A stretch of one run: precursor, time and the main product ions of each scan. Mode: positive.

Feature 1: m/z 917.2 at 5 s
| m/z | rel. int. |
|---|---|
| 502.0 | 2 |
| 551.2 | 100 |
| 552.1 | 3 |
| 606.0 | 4 |
| 607.1 | 2 |
| 637.0 | 4 |
| 637.9 | 4 |
| 639.0 | 88 |
| 830.3 | 7 |
| 885.3 | 14 |
| 917.2 | 6 |

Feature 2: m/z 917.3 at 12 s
| m/z | rel. int. |
|---|---|
| 551.3 | 95 |
| 552.2 | 5 |
| 605.0 | 3 |
| 606.1 | 9 |
| 607.2 | 4 |
| 637.2 | 5 |
| 637.9 | 4 |
| 639.1 | 100 |
| 829.4 | 3 |
| 830.3 | 6 |
| 857.4 | 3 |
| 885.3 | 14 |
| 917.4 | 7 |

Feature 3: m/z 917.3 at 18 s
| m/z | rel. int. |
|---|---|
| 488.0 | 2 |
| 551.2 | 100 |
| 552.2 | 4 |
| 605.1 | 8 |
| 606.1 | 16 |
| 607.1 | 6 |
| 637.1 | 7 |
| 638.0 | 7 |
| 639.1 | 78 |
| 829.3 | 2 |
| 830.3 | 6 |
| 857.3 | 4 |
| 885.2 | 12 |
| 917.3 | 9 |

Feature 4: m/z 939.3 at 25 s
| m/z | rel. int. |
|---|---|
| 565.7 | 2 |
| 573.3 | 2 |
| 613.1 | 3 |
| 629.0 | 23 |
| 630.1 | 5 |
| 633.0 | 1 |
| 641.0 | 1 |
| 643.0 | 3 |
| 659.0 | 9 |
| 660.2 | 28 |
| 661.1 | 62 |
| 662.1 | 5 |
| 700.7 | 2 |
| 793.4 | 1 |
| 881.5 | 3 |
| 907.3 | 7 |
| 911.6 | 1 |
| 939.3 | 100 |

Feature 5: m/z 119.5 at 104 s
| m/z | rel. int. |
|---|---|
| 107.6 | 45 |
| 112.1 | 52 |
| 115.5 | 100 |

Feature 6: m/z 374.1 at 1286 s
| m/z | rel. int. |
|---|---|
| 130.9 | 3 |
| 138.9 | 8 |
| 139.9 | 5 |
| 142.9 | 4 |
| 145.0 | 7 |
| 146.9 | 5 |
| 157.0 | 3 |
| 159.0 | 5 |
| 170.9 | 4 |
| 185.0 | 9 |
| 192.9 | 8 |
| 219.0 | 6 |
| 227.1 | 6 |
| 232.0 | 3 |
| 261.1 | 9 |
| 290.0 | 12 |
| 342.0 | 100 |
| 374.1 | 10 |

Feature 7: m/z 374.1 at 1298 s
| m/z | rel. int. |
|---|---|
| 138.9 | 5 |
| 139.9 | 5 |
| 142.7 | 2 |
| 144.9 | 5 |
| 146.9 | 3 |
| 157.1 | 2 |
| 158.9 | 4 |
| 171.0 | 3 |
| 178.9 | 2 |
| 185.0 | 10 |
| 199.0 | 2 |
| 219.0 | 5 |
| 227.0 | 4 |
| 260.0 | 2 |
| 261.0 | 12 |
| 290.1 | 10 |
| 342.1 | 100 |
| 374.1 | 9 |

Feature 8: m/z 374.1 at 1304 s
| m/z | rel. int. |
|---|---|
| 131.0 | 3 |
| 138.8 | 9 |
| 139.9 | 6 |
| 145.0 | 5 |
| 157.0 | 4 |
| 159.0 | 5 |
| 170.9 | 5 |
| 185.0 | 10 |
| 192.8 | 7 |
| 198.9 | 3 |
| 217.9 | 3 |
| 218.9 | 5 |
| 227.0 | 7 |
| 260.3 | 3 |
| 261.0 | 11 |
| 290.0 | 17 |
| 342.0 | 100 |
| 374.1 | 6 |

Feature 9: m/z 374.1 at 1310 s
| m/z | rel. int. |
|---|---|
| 138.8 | 5 |
| 139.8 | 6 |
| 143.0 | 2 |
| 145.0 | 2 |
| 156.8 | 3 |
| 158.9 | 5 |
| 171.0 | 4 |
| 185.0 | 14 |
| 193.0 | 6 |
| 199.1 | 2 |
| 218.0 | 3 |
| 218.9 | 5 |
| 227.0 | 4 |
| 259.9 | 4 |
| 261.0 | 13 |
| 290.0 | 15 |
| 342.1 | 100 |
| 374.0 | 9 |

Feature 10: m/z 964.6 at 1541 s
| m/z | rel. int. |
|---|---|
| 505.9 | 33 |
| 565.2 | 46 |
| 579.1 | 31 |
| 582.1 | 37 |
| 624.4 | 58 |
| 626.9 | 56 |
| 653.0 | 85 |
| 686.0 | 50 |
| 687.1 | 51 |
| 713.7 | 67 |
| 722.0 | 46 |
| 744.3 | 35 |
| 814.1 | 31 |
| 842.5 | 46 |
| 917.2 | 55 |
| 933.3 | 68 |
| 946.4 | 100 |
| 964.3 | 47 |

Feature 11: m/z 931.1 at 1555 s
| m/z | rel. int. |
|---|---|
| 521.4 | 8 |
| 531.0 | 17 |
| 589.0 | 100 |
| 591.1 | 35 |
| 607.1 | 81 |
| 635.2 | 49 |
| 651.1 | 8 |
| 652.3 | 26 |
| 653.2 | 54 |
| 668.3 | 12 |
| 758.7 | 10 |
| 793.8 | 18 |
| 855.4 | 14 |
| 862.1 | 11 |
| 867.4 | 15 |
| 885.1 | 16 |
| 898.5 | 10 |
| 913.1 | 80 |

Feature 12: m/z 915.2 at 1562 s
| m/z | rel. int. |
|---|---|
| 506.2 | 5 |
| 545.1 | 10 |
| 592.2 | 7 |
| 593.8 | 5 |
| 604.9 | 100 |
| 636.4 | 18 |
| 642.0 | 14 |
| 670.7 | 7 |
| 717.6 | 7 |
| 733.9 | 5 |
| 778.7 | 11 |
| 789.3 | 13 |
| 803.5 | 13 |
| 805.1 | 12 |
| 822.1 | 7 |
| 882.3 | 5 |
| 883.3 | 14 |
| 915.5 | 9 |

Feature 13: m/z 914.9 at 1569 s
| m/z | rel. int. |
|---|---|
| 545.2 | 41 |
| 563.4 | 37 |
| 572.8 | 24 |
| 578.2 | 40 |
| 590.5 | 27 |
| 594.7 | 34 |
| 605.1 | 100 |
| 609.0 | 33 |
| 636.5 | 34 |
| 668.3 | 37 |
| 670.2 | 37 |
| 710.4 | 60 |
| 779.6 | 32 |
| 807.1 | 31 |
| 819.9 | 22 |
| 846.5 | 98 |
| 896.6 | 58 |
| 913.4 | 36 |

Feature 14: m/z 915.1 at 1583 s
| m/z | rel. int. |
|---|---|
| 545.3 | 6 |
| 572.8 | 10 |
| 589.9 | 7 |
| 605.0 | 100 |
| 637.1 | 15 |
| 643.3 | 5 |
| 671.2 | 6 |
| 674.1 | 7 |
| 803.9 | 19 |
| 804.7 | 6 |
| 818.9 | 4 |
| 821.9 | 8 |
| 846.5 | 5 |
| 856.5 | 4 |
| 875.6 | 4 |
| 883.1 | 5 |
| 887.2 | 10 |
| 897.0 | 4 |

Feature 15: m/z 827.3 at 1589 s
| m/z | rel. int. |
|---|---|
| 486.5 | 5 |
| 521.3 | 3 |
| 547.3 | 4 |
| 549.1 | 100 |
| 601.7 | 11 |
| 604.3 | 2 |
| 617.5 | 3 |
| 632.4 | 10 |
| 642.4 | 5 |
| 689.5 | 3 |
| 758.7 | 6 |
| 799.1 | 6 |
| 827.4 | 7 |

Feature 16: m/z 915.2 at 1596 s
| m/z | rel. int. |
|---|---|
| 511.1 | 7 |
| 548.9 | 5 |
| 584.4 | 6 |
| 596.9 | 6 |
| 605.0 | 100 |
| 634.9 | 7 |
| 636.1 | 21 |
| 637.1 | 46 |
| 642.5 | 6 |
| 656.6 | 6 |
| 681.7 | 7 |
| 747.6 | 6 |
| 778.7 | 9 |
| 820.9 | 15 |
| 822.1 | 10 |
| 846.5 | 6 |
| 883.1 | 5 |
| 887.2 | 19 |

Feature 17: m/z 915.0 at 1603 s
| m/z | rel. int. |
|---|---|
| 517.5 | 14 |
| 545.1 | 19 |
| 573.2 | 17 |
| 580.8 | 14 |
| 605.0 | 100 |
| 636.4 | 19 |
| 642.3 | 19 |
| 672.0 | 20 |
| 677.0 | 15 |
| 733.0 | 12 |
| 740.6 | 13 |
| 763.3 | 20 |
| 779.6 | 17 |
| 804.7 | 11 |
| 822.0 | 53 |
| 855.4 | 14 |
| 883.3 | 42 |
| 887.3 | 14 |

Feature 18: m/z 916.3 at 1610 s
| m/z | rel. int. |
|---|---|
| 367.2 | 4 |
| 548.2 | 10 |
| 551.3 | 23 |
| 552.0 | 7 |
| 605.1 | 100 |
| 606.0 | 55 |
| 607.2 | 6 |
| 637.0 | 20 |
| 637.9 | 6 |
| 638.5 | 6 |
| 643.5 | 4 |
| 779.0 | 5 |
| 780.3 | 7 |
| 823.2 | 10 |
| 847.4 | 11 |
| 848.4 | 8 |
| 883.0 | 12 |
| 883.9 | 8 |

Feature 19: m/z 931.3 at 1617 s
| m/z | rel. int. |
|---|---|
| 579.4 | 5 |
| 589.0 | 54 |
| 591.0 | 8 |
| 607.1 | 42 |
| 609.1 | 12 |
| 635.1 | 50 |
| 651.0 | 4 |
| 651.7 | 16 |
| 653.1 | 100 |
| 694.2 | 7 |
| 794.1 | 5 |
| 867.0 | 17 |
| 884.5 | 5 |
| 885.2 | 16 |
| 886.2 | 5 |
| 887.3 | 8 |
| 899.3 | 8 |
| 913.1 | 53 |

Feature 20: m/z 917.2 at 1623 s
| m/z | rel. int. |
|---|---|
| 373.5 | 6 |
| 451.5 | 7 |
| 551.3 | 100 |
| 552.1 | 5 |
| 604.9 | 24 |
| 606.0 | 75 |
| 607.0 | 16 |
| 608.3 | 6 |
| 637.1 | 14 |
| 638.0 | 23 |
| 639.0 | 84 |
| 664.4 | 5 |
| 780.1 | 9 |
| 823.3 | 4 |
| 875.7 | 5 |
| 884.2 | 21 |
| 885.3 | 18 |
| 917.5 | 13 |

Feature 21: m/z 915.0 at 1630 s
| m/z | rel. int. |
|---|---|
| 459.1 | 7 |
| 524.2 | 8 |
| 533.9 | 8 |
| 593.3 | 6 |
| 605.0 | 100 |
| 637.1 | 36 |
| 647.2 | 8 |
| 672.0 | 5 |
| 711.4 | 19 |
| 731.8 | 9 |
| 805.0 | 13 |
| 819.2 | 6 |
| 821.1 | 14 |
| 821.8 | 17 |
| 823.2 | 7 |
| 855.3 | 11 |
| 883.2 | 23 |
| 915.3 | 12 |

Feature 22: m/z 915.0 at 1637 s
| m/z | rel. int. |
|---|---|
| 447.9 | 6 |
| 459.3 | 5 |
| 604.4 | 14 |
| 605.0 | 100 |
| 631.8 | 5 |
| 636.3 | 21 |
| 637.0 | 17 |
| 671.5 | 5 |
| 709.3 | 5 |
| 719.5 | 7 |
| 743.4 | 7 |
| 744.3 | 6 |
| 804.9 | 9 |
| 821.9 | 15 |
| 840.1 | 4 |
| 847.2 | 5 |
| 874.8 | 4 |
| 883.2 | 12 |

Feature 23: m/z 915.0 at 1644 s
| m/z | rel. int. |
|---|---|
| 529.3 | 16 |
| 574.2 | 6 |
| 591.1 | 6 |
| 605.1 | 100 |
| 635.2 | 12 |
| 636.2 | 20 |
| 637.1 | 36 |
| 662.4 | 5 |
| 690.1 | 11 |
| 739.8 | 6 |
| 778.6 | 11 |
| 805.4 | 20 |
| 820.7 | 8 |
| 822.0 | 9 |
| 846.4 | 6 |
| 856.2 | 5 |
| 869.2 | 6 |
| 915.3 | 19 |

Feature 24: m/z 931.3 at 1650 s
| m/z | rel. int. |
|---|---|
| 522.2 | 13 |
| 589.0 | 74 |
| 590.7 | 16 |
| 593.0 | 8 |
| 607.1 | 29 |
| 608.8 | 14 |
| 619.0 | 14 |
| 635.1 | 66 |
| 651.1 | 20 |
| 652.2 | 29 |
| 653.1 | 70 |
| 794.2 | 10 |
| 795.5 | 12 |
| 845.2 | 8 |
| 884.1 | 21 |
| 885.3 | 43 |
| 913.2 | 100 |
| 931.5 | 16 |

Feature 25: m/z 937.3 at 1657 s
| m/z | rel. int. |
|---|---|
| 627.1 | 7 |
| 628.0 | 2 |
| 635.8 | 2 |
| 658.4 | 3 |
| 659.1 | 100 |
| 660.1 | 28 |
| 670.9 | 3 |
| 684.0 | 2 |
| 699.0 | 3 |
| 918.1 | 2 |
| 937.1 | 49 |

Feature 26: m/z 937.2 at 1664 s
| m/z | rel. int. |
|---|---|
| 595.2 | 3 |
| 626.8 | 6 |
| 659.1 | 100 |
| 660.0 | 12 |
| 800.5 | 3 |
| 873.0 | 2 |
| 918.6 | 2 |
| 937.2 | 27 |

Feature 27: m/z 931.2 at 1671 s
| m/z | rel. int. |
|---|---|
| 484.6 | 3 |
| 589.0 | 46 |
| 590.9 | 21 |
| 606.1 | 4 |
| 607.1 | 27 |
| 609.2 | 12 |
| 628.6 | 4 |
| 635.1 | 57 |
| 651.0 | 7 |
| 652.1 | 11 |
| 653.2 | 68 |
| 794.5 | 4 |
| 835.3 | 4 |
| 867.3 | 10 |
| 885.3 | 8 |
| 899.3 | 4 |
| 913.2 | 100 |
| 931.1 | 12 |

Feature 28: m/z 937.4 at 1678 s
| m/z | rel. int. |
|---|---|
| 513.2 | 2 |
| 627.0 | 6 |
| 659.1 | 100 |
| 660.1 | 39 |
| 666.8 | 2 |
| 692.4 | 3 |
| 919.2 | 4 |
| 937.2 | 67 |

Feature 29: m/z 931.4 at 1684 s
| m/z | rel. int. |
|---|---|
| 589.0 | 100 |
| 591.1 | 57 |
| 594.2 | 6 |
| 606.0 | 5 |
| 607.1 | 58 |
| 609.1 | 22 |
| 635.1 | 64 |
| 650.9 | 15 |
| 652.3 | 12 |
| 653.1 | 92 |
| 687.5 | 7 |
| 839.2 | 7 |
| 867.4 | 18 |
| 885.2 | 59 |
| 898.2 | 5 |
| 899.4 | 5 |
| 912.6 | 20 |
| 913.3 | 99 |

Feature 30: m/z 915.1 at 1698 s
| m/z | rel. int. |
|---|---|
| 374.6 | 4 |
| 545.4 | 3 |
| 573.0 | 6 |
| 590.0 | 8 |
| 605.0 | 100 |
| 612.5 | 4 |
| 615.7 | 4 |
| 637.0 | 22 |
| 671.6 | 5 |
| 778.4 | 11 |
| 804.6 | 6 |
| 821.0 | 4 |
| 823.0 | 5 |
| 845.7 | 5 |
| 856.1 | 5 |
| 875.2 | 4 |
| 883.0 | 28 |
| 915.2 | 5 |

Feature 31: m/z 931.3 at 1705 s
| m/z | rel. int. |
|---|---|
| 589.1 | 95 |
| 591.1 | 18 |
| 607.1 | 45 |
| 609.3 | 7 |
| 635.0 | 87 |
| 651.3 | 6 |
| 652.2 | 15 |
| 653.1 | 86 |
| 662.3 | 6 |
| 687.8 | 7 |
| 712.8 | 4 |
| 812.1 | 7 |
| 863.0 | 8 |
| 867.3 | 31 |
| 885.2 | 30 |
| 886.0 | 9 |
| 913.2 | 100 |
| 931.6 | 6 |

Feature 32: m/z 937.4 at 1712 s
| m/z | rel. int. |
|---|---|
| 627.1 | 3 |
| 659.1 | 100 |
| 660.1 | 32 |
| 665.3 | 2 |
| 676.6 | 2 |
| 906.8 | 2 |
| 918.4 | 3 |
| 937.2 | 76 |

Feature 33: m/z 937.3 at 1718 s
| m/z | rel. int. |
|---|---|
| 627.0 | 3 |
| 659.0 | 100 |
| 660.1 | 21 |
| 698.8 | 4 |
| 919.4 | 4 |
| 937.2 | 72 |

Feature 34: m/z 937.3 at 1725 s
| m/z | rel. int. |
|---|---|
| 627.0 | 4 |
| 659.1 | 100 |
| 660.1 | 21 |
| 681.9 | 3 |
| 698.3 | 3 |
| 698.9 | 3 |
| 823.8 | 2 |
| 837.4 | 3 |
| 879.7 | 2 |
| 919.2 | 3 |
| 937.2 | 54 |

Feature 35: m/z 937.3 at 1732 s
| m/z | rel. int. |
|---|---|
| 627.0 | 2 |
| 627.8 | 3 |
| 659.1 | 100 |
| 660.0 | 21 |
| 664.3 | 2 |
| 696.9 | 4 |
| 697.7 | 3 |
| 908.8 | 2 |
| 919.3 | 4 |
| 937.2 | 56 |

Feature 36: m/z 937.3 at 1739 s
| m/z | rel. int. |
|---|---|
| 594.9 | 2 |
| 627.0 | 4 |
| 635.2 | 3 |
| 658.4 | 3 |
| 659.1 | 100 |
| 660.1 | 13 |
| 893.4 | 2 |
| 918.2 | 3 |
| 919.4 | 5 |
| 937.3 | 46 |

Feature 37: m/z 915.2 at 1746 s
| m/z | rel. int. |
|---|---|
| 572.1 | 3 |
| 573.2 | 7 |
| 577.4 | 2 |
| 590.0 | 3 |
| 605.0 | 100 |
| 636.4 | 8 |
| 637.2 | 40 |
| 721.4 | 3 |
| 804.4 | 2 |
| 810.6 | 2 |
| 811.3 | 3 |
| 856.2 | 4 |
| 868.0 | 3 |
| 883.0 | 18 |
| 915.3 | 14 |

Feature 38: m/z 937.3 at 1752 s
| m/z | rel. int. |
|---|---|
| 591.5 | 2 |
| 595.2 | 3 |
| 658.1 | 3 |
| 659.1 | 100 |
| 660.0 | 24 |
| 664.8 | 2 |
| 852.5 | 2 |
| 918.3 | 3 |
| 919.3 | 3 |
| 937.2 | 52 |

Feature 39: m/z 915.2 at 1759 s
| m/z | rel. int. |
|---|---|
| 507.0 | 3 |
| 590.0 | 5 |
| 605.1 | 100 |
| 617.8 | 3 |
| 619.9 | 3 |
| 635.1 | 8 |
| 636.6 | 23 |
| 637.2 | 30 |
| 639.4 | 3 |
| 656.5 | 3 |
| 763.6 | 3 |
| 856.5 | 7 |
| 883.2 | 14 |
| 887.3 | 12 |
| 896.9 | 3 |
| 898.4 | 6 |
| 913.7 | 5 |
| 915.3 | 9 |

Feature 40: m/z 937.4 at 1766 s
| m/z | rel. int. |
|---|---|
| 657.1 | 3 |
| 659.1 | 100 |
| 660.1 | 22 |
| 918.4 | 5 |
| 919.4 | 4 |
| 937.2 | 65 |

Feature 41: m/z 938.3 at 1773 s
| m/z | rel. int. |
|---|---|
| 658.0 | 3 |
| 659.0 | 100 |
| 660.1 | 80 |
| 661.1 | 6 |
| 666.5 | 2 |
| 906.2 | 3 |
| 919.2 | 9 |
| 920.3 | 4 |
| 928.6 | 2 |
| 936.6 | 10 |
| 938.2 | 63 |

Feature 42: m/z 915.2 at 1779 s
| m/z | rel. int. |
|---|---|
| 559.2 | 4 |
| 573.1 | 3 |
| 605.0 | 100 |
| 635.0 | 4 |
| 635.8 | 4 |
| 637.1 | 62 |
| 712.2 | 4 |
| 727.3 | 6 |
| 759.1 | 6 |
| 811.2 | 6 |
| 839.4 | 5 |
| 840.5 | 3 |
| 855.4 | 5 |
| 856.2 | 8 |
| 868.4 | 4 |
| 883.2 | 12 |
| 887.4 | 8 |
| 915.4 | 14 |

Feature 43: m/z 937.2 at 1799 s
| m/z | rel. int. |
|---|---|
| 627.1 | 6 |
| 657.0 | 6 |
| 658.5 | 12 |
| 659.1 | 100 |
| 660.1 | 10 |
| 698.1 | 3 |
| 816.1 | 4 |
| 902.6 | 2 |
| 918.4 | 7 |
| 919.3 | 9 |
| 937.2 | 69 |

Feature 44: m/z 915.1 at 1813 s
| m/z | rel. int. |
|---|---|
| 573.1 | 3 |
| 605.0 | 100 |
| 637.1 | 51 |
| 712.3 | 4 |
| 735.3 | 5 |
| 768.6 | 4 |
| 799.3 | 7 |
| 811.2 | 5 |
| 841.3 | 3 |
| 851.1 | 6 |
| 856.4 | 5 |
| 868.3 | 5 |
| 879.5 | 4 |
| 883.1 | 5 |
| 887.2 | 4 |
| 887.8 | 4 |
| 897.3 | 4 |
| 915.4 | 6 |

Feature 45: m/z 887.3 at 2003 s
| m/z | rel. int. |
|---|---|
| 591.1 | 23 |
| 608.4 | 10 |
| 609.1 | 100 |

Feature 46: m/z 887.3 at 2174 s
| m/z | rel. int. |
|---|---|
| 591.1 | 7 |
| 607.1 | 3 |
| 608.0 | 3 |
| 609.1 | 100 |
| 869.1 | 5 |
| 887.3 | 11 |

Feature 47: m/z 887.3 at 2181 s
| m/z | rel. int. |
|---|---|
| 591.1 | 8 |
| 608.4 | 10 |
| 609.1 | 100 |
| 610.1 | 5 |
| 869.1 | 3 |
| 887.3 | 21 |

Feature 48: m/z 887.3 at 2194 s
| m/z | rel. int. |
|---|---|
| 591.1 | 12 |
| 607.2 | 2 |
| 608.0 | 3 |
| 609.1 | 100 |
| 610.1 | 6 |
| 869.1 | 6 |
| 887.3 | 19 |

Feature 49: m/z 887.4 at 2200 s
| m/z | rel. int. |
|---|---|
| 591.1 | 15 |
| 608.1 | 3 |
| 609.1 | 100 |
| 610.1 | 5 |
| 869.1 | 9 |
| 887.3 | 13 |

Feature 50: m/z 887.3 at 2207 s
| m/z | rel. int. |
|---|---|
| 591.1 | 21 |
| 608.0 | 3 |
| 609.1 | 100 |
| 869.1 | 9 |
| 887.2 | 17 |

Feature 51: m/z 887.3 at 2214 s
| m/z | rel. int. |
|---|---|
| 591.1 | 26 |
| 608.3 | 3 |
| 609.1 | 100 |
| 869.1 | 16 |
| 887.3 | 18 |

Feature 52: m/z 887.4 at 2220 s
| m/z | rel. int. |
|---|---|
| 591.1 | 25 |
| 608.1 | 3 |
| 609.1 | 100 |
| 610.1 | 12 |
| 869.2 | 17 |
| 887.3 | 29 |

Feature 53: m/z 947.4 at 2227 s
| m/z | rel. int. |
|---|---|
| 604.9 | 3 |
| 637.1 | 10 |
| 669.1 | 23 |
| 915.2 | 100 |
| 947.3 | 2 |

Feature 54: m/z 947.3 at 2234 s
| m/z | rel. int. |
|---|---|
| 605.1 | 3 |
| 637.0 | 14 |
| 669.1 | 22 |
| 915.2 | 100 |
| 947.2 | 3 |

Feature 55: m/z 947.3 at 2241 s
| m/z | rel. int. |
|---|---|
| 605.0 | 3 |
| 637.1 | 15 |
| 668.0 | 3 |
| 669.1 | 25 |
| 887.3 | 3 |
| 914.6 | 5 |
| 915.2 | 100 |
| 947.2 | 2 |

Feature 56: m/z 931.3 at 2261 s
| m/z | rel. int. |
|---|---|
| 502.0 | 4 |
| 565.2 | 65 |
| 566.2 | 3 |
| 607.1 | 6 |
| 652.0 | 5 |
| 653.1 | 100 |
| 843.6 | 2 |
| 844.4 | 5 |
| 855.2 | 2 |
| 885.3 | 12 |
| 899.2 | 5 |
| 931.3 | 5 |

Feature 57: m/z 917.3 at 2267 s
| m/z | rel. int. |
|---|---|
| 605.0 | 2 |
| 606.1 | 2 |
| 607.1 | 4 |
| 621.1 | 59 |
| 637.0 | 7 |
| 638.1 | 4 |
| 639.1 | 39 |
| 857.4 | 2 |
| 858.2 | 2 |
| 884.2 | 3 |
| 885.2 | 6 |
| 888.4 | 2 |
| 898.6 | 5 |
| 899.3 | 100 |
| 917.3 | 5 |

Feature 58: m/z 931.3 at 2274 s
| m/z | rel. int. |
|---|---|
| 502.0 | 2 |
| 565.2 | 87 |
| 566.2 | 3 |
| 607.2 | 7 |
| 651.1 | 3 |
| 653.1 | 100 |
| 844.5 | 7 |
| 871.4 | 2 |
| 885.3 | 17 |
| 899.2 | 17 |
| 931.3 | 9 |

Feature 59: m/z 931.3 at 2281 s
| m/z | rel. int. |
|---|---|
| 502.0 | 3 |
| 565.2 | 89 |
| 566.2 | 2 |
| 606.0 | 2 |
| 607.1 | 5 |
| 651.9 | 2 |
| 653.0 | 100 |
| 844.4 | 8 |
| 885.3 | 11 |
| 899.2 | 25 |
| 913.3 | 2 |
| 931.3 | 9 |

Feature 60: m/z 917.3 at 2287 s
| m/z | rel. int. |
|---|---|
| 621.1 | 50 |
| 637.1 | 5 |
| 638.0 | 3 |
| 639.1 | 27 |
| 857.3 | 2 |
| 885.3 | 3 |
| 899.2 | 100 |
| 917.3 | 3 |

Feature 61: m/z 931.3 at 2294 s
| m/z | rel. int. |
|---|---|
| 565.2 | 65 |
| 607.2 | 3 |
| 621.1 | 4 |
| 651.5 | 4 |
| 653.1 | 100 |
| 844.4 | 5 |
| 885.3 | 10 |
| 899.2 | 39 |
| 931.3 | 11 |

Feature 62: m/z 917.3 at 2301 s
| m/z | rel. int. |
|---|---|
| 551.2 | 2 |
| 621.1 | 59 |
| 637.1 | 5 |
| 638.2 | 6 |
| 639.1 | 33 |
| 857.7 | 4 |
| 858.4 | 2 |
| 884.2 | 2 |
| 885.2 | 3 |
| 899.2 | 100 |
| 917.3 | 5 |

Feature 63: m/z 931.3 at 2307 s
| m/z | rel. int. |
|---|---|
| 565.2 | 68 |
| 566.1 | 3 |
| 606.1 | 2 |
| 607.1 | 9 |
| 621.1 | 15 |
| 651.9 | 4 |
| 653.1 | 100 |
| 844.3 | 10 |
| 845.4 | 2 |
| 885.2 | 7 |
| 899.2 | 80 |
| 903.4 | 3 |
| 931.3 | 8 |

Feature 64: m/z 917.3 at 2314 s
| m/z | rel. int. |
|---|---|
| 551.1 | 5 |
| 589.1 | 2 |
| 621.1 | 67 |
| 637.2 | 5 |
| 638.2 | 7 |
| 639.1 | 39 |
| 858.3 | 2 |
| 885.4 | 3 |
| 898.6 | 4 |
| 899.3 | 100 |
| 917.4 | 3 |

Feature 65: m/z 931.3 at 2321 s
| m/z | rel. int. |
|---|---|
| 517.1 | 3 |
| 565.2 | 34 |
| 593.2 | 3 |
| 606.2 | 3 |
| 607.1 | 5 |
| 621.1 | 7 |
| 653.0 | 67 |
| 654.1 | 2 |
| 844.3 | 2 |
| 871.4 | 3 |
| 885.3 | 3 |
| 899.2 | 100 |
| 931.3 | 5 |

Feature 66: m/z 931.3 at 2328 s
| m/z | rel. int. |
|---|---|
| 565.2 | 24 |
| 566.2 | 3 |
| 604.9 | 3 |
| 606.0 | 4 |
| 607.0 | 6 |
| 621.1 | 12 |
| 651.1 | 3 |
| 652.1 | 7 |
| 653.1 | 57 |
| 844.5 | 2 |
| 871.4 | 2 |
| 885.2 | 5 |
| 899.2 | 100 |
| 931.4 | 4 |

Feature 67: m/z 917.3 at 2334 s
| m/z | rel. int. |
|---|---|
| 551.2 | 22 |
| 588.8 | 3 |
| 606.0 | 4 |
| 608.9 | 2 |
| 621.1 | 51 |
| 637.2 | 9 |
| 637.9 | 2 |
| 639.1 | 49 |
| 640.1 | 2 |
| 884.2 | 3 |
| 885.1 | 9 |
| 898.4 | 2 |
| 899.2 | 100 |
| 900.4 | 2 |
| 915.7 | 2 |
| 917.4 | 6 |

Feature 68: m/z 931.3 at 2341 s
| m/z | rel. int. |
|---|---|
| 565.2 | 8 |
| 589.1 | 2 |
| 605.1 | 5 |
| 606.1 | 10 |
| 607.2 | 7 |
| 621.0 | 8 |
| 651.2 | 4 |
| 652.1 | 11 |
| 653.1 | 39 |
| 885.2 | 3 |
| 899.2 | 100 |
| 903.3 | 2 |
| 931.4 | 4 |

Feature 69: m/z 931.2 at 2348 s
| m/z | rel. int. |
|---|---|
| 565.2 | 10 |
| 589.0 | 4 |
| 605.0 | 12 |
| 606.1 | 17 |
| 607.1 | 15 |
| 621.0 | 15 |
| 651.2 | 4 |
| 652.1 | 19 |
| 653.1 | 48 |
| 884.1 | 4 |
| 885.2 | 4 |
| 899.2 | 100 |
| 903.2 | 2 |
| 929.6 | 2 |
| 931.3 | 3 |

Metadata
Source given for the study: six distinct collections of cyanobacteria
MS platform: LCQ Classic
Preparation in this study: Cyanobacterial extracts fractionated into nine fractions by polarity; LC-MS/MS on an LCQ Classic.
Fraction: C
Title: Molecular networking as a dereplication strategy-Figure 3
